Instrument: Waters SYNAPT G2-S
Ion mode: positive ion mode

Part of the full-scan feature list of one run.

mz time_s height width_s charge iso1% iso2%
340.8347 23 2.7e2 20 - - -
113.9639 34 2.6e3 35 - - -
130.0867 38 5.8e3 38 - - -
156.0767 43 7.3e3 17 - - -
189.1594 43 2.7e3 22 - - -
355.0731 46 6.9e3 29 - - -
324.1270 46 5.6e3 26 - - -
270.0629 46 4.7e3 30 - - -
126.0221 46 4.1e3 30 - - -
102.0916 46 3.9e3 12 - - -
252.0527 46 2.7e3 33 - - -
120.1021 51 6.5e3 17 - - -
116.0708 51 2.6e3 35 - - -
309.1650 51 1.4e3 30 - - -
283.0177 55 4.0e3 25 - - -
457.1672 60 8.4e3 21 - - -
298.1864 60 7.2e3 17 - - -
399.1423 60 7.0e3 16 - - -
239.1127 60 6.3e3 21 - - -
346.0407 60 5.7e3 30 - - -
298.0959 60 5.2e3 24 - - -
495.1221 60 4.8e3 21 - - -
100.0760 60 4.5e3 30 - - -
489.1123 60 4.5e3 25 - - -
362.0135 60 4.4e3 25 - - -
262.1277 60 3.8e3 43 - - -
164.9883 60 3.5e3 16 - - -
144.0656 60 3.0e3 30 - - -
350.2274 60 2.3e3 16 - - -
344.0847 60 1.7e3 21 - - -
129.1025 60 1.6e3 24 - - -
467.1341 60 1.5e3 30 - - -
175.1181 60 1.1e3 26 - - -
479.1484 64 5.3e3 21 - - -
277.1018 64 3.0e3 16 - - -
195.1131 64 3.0e3 12 - - -
165.1025 64 2.1e3 16 - - -
330.0740 64 2.1e3 16 - - -
353.0912 64 1.4e3 12 - - -
600.0452 64 8.2e2 21 - - -
658.0483 64 7.0e2 21 - - -
204.1228 67 8.6e3 29 - - -
347.0239 67 6.3e3 30 - - -
230.1859 67 5.1e3 16 - - -
402.0192 67 4.8e3 29 - - -
217.0681 67 4.6e3 16 - - -
183.1128 67 3.3e3 12 - - -
176.1278 67 3.1e3 34 - - -
133.0319 67 2.8e3 21 - - -
560.0749 67 2.3e3 21 - - -
408.9848 67 2.1e3 26 - - -
510.1209 67 1.9e3 21 - - -
387.0082 67 1.7e3 38 - - -
369.0054 67 1.7e3 30 - - -
387.0255 67 1.5e3 17 - - -
203.1020 67 1.1e3 34 - - -
598.0334 67 1.1e3 24 - - -
193.9294 67 6.7e2 25 - - -
392.0327 72 8.3e3 33 - - -
364.0643 72 4.9e3 29 - - -
103.9560 72 3.2e3 21 - - -
717.1102 72 3.0e3 29 - - -
491.1717 72 3.0e3 22 - - -
401.9880 72 2.7e3 21 - - -
180.0993 72 2.7e3 33 - - -
234.9976 72 2.6e3 38 - - -
268.0848 72 2.4e3 22 - - -
573.1175 72 2.4e3 22 - - -
292.1168 72 1.7e3 38 - - -
169.0359 72 1.7e3 17 - - -
424.0013 72 1.5e3 21 - - -
498.9558 72 1.2e3 25 - - -
105.9542 72 1.1e3 24 - - -
241.0793 72 1.1e3 17 - - -
739.0925 72 1.1e3 17 - - -
275.1584 72 1.0e3 17 - - -
128.9865 72 1.0e3 17 - - -
150.0571 72 9.1e2 16 - - -
299.0119 72 7.7e2 29 - - -
198.9674 76 8.5e3 17 - - -
241.9918 76 7.1e3 17 - - -
150.0776 76 7.0e3 12 - - -
360.1843 76 6.8e3 12 - - -
557.1427 76 6.7e3 25 1 35 13
371.0349 76 3.6e3 29 1 19 -
362.1299 76 2.7e3 25 - - -
642.0785 76 2.3e3 17 - - -
158.0434 76 2.2e3 21 - - -
126.0916 76 1.7e3 33 - - -
191.9720 76 1.5e3 17 - - -
408.0284 76 1.4e3 33 - - -
428.1259 76 1.3e3 29 - - -
670.2519 76 1.3e3 22 - - -
226.0234 76 1.1e3 17 - - -
620.0953 76 1.1e3 17 - - -
190.1180 76 9.6e2 22 - - -
208.9762 76 9.1e2 24 - - -
237.1344 76 9.0e2 25 - - -
179.0675 81 7.8e3 24 - - -
123.0439 81 6.8e3 24 - - -
